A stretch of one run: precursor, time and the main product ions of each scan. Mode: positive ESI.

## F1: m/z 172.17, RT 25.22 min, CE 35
130.81:100 153.84:23 89.02:5 115.92:4

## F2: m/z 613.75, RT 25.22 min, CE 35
307.45:100 454.97:40 306.59:18 550.95:13 538.98:10 590.88:9 353.08:9 411.52:8 455.71:8 305.42:7

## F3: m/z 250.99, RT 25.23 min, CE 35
232.96:100 209.99:54 234.95:17 175.04:14 209.01:9 227.92:9 204.93:6 206.80:5 159.07:5 117.03:5

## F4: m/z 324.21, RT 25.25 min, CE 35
268.11:100

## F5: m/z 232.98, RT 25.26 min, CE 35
191.77:100 209.72:13 217.96:13 176.90:4

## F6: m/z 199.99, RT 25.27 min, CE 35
158.87:100 181.87:10

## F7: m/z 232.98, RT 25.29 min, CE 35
191.75:100 209.81:15 217.90:13

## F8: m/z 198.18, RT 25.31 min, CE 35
82.85:100 96.91:81 106.86:64 80.93:54 94.92:47 68.89:45 120.99:38 111.04:32 92.95:32 128.03:29

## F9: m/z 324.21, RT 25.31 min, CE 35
269.12:100 268.16:36 213.04:6

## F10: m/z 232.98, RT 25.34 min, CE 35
191.85:100 209.82:13 217.85:11

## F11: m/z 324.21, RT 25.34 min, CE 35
269.22:100 268.07:29

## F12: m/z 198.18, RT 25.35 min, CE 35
82.83:100 96.98:80 106.92:56 121.03:40 94.96:37 80.84:35 92.87:34 99.97:34 110.83:26 125.01:24

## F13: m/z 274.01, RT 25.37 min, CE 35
256.03:100 217.12:39 134.92:37 233.12:33 149.07:31 162.92:29 109.15:27 203.18:26 231.26:25 232.50:23

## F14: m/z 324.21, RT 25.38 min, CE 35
269.22:100 268.10:33

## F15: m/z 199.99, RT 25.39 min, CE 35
158.86:100 182.02:6

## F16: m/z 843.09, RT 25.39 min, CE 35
806.69:100 483.39:85 805.01:25 796.78:25 783.26:22

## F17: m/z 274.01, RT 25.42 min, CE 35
256.12:100 232.77:73 149.08:44 255.28:37 163.07:36 203.31:31 217.24:27 189.24:22 108.93:18 228.13:18

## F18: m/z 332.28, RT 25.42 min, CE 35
313.90:100 315.16:15 286.84:14 311.80:11 255.09:9 106.89:8 288.88:6 332.08:5 309.75:5 305.67:4

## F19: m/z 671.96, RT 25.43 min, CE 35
512.83:100 614.36:83 455.26:62 653.19:56 628.09:46 599.57:44 567.20:41 415.60:37 655.06:35 628.83:34

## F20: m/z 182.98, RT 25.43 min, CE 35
141.75:100

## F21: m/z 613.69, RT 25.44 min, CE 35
306.19:100 569.67:100 595.49:97 567.77:66 484.18:65 349.55:55 309.21:54 415.45:52 596.32:41 445.18:41

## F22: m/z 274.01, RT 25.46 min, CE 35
203.02:100 256.20:89 233.00:87 217.11:84 255.48:75 149.12:69 137.03:60 177.17:59 232.34:53 218.06:47

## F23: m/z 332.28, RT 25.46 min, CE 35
313.99:100 255.91:24 285.93:23 287.09:18 290.70:13 234.20:11 151.92:8 196.50:8 155.11:7 97.16:6

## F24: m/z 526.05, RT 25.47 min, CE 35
480.86:100 508.26:95 327.05:54 509.31:43 511.28:42 176.99:39 221.05:37 339.48:36 285.41:33 281.22:31

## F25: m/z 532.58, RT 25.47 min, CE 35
282.28:100 487.21:22 318.89:22 515.50:17 514.88:15 459.33:13 280.44:13 283.66:11 309.16:10 530.08:9

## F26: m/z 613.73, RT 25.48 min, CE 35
307.33:100 455.30:62 415.27:52 309.07:47 567.42:43 308.35:43 595.45:35 306.38:27 305.40:25 568.46:20

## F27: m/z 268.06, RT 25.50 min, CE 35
249.80:100 226.73:76 211.97:40 223.02:23 136.04:22 251.82:21 253.08:14 267.98:12 244.93:10 235.96:9

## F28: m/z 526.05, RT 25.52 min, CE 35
367.02:100 327.23:57 385.42:53 399.92:48 481.47:48 484.90:46 470.18:42 310.91:32 283.54:31 309.14:27

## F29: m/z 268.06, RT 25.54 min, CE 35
249.91:100 226.91:72 212.08:37 226.24:20 252.13:19 249.26:17 225.27:17 136.00:15 251.17:11 235.99:10

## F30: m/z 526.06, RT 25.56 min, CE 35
327.22:100 367.17:68 516.70:52 525.75:51 481.59:47 324.35:46 480.18:36 502.92:32 507.39:28 237.18:23

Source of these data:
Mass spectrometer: LTQ-FT (Thermo Fisher Scientific)
Sample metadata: a blank or control run
Project: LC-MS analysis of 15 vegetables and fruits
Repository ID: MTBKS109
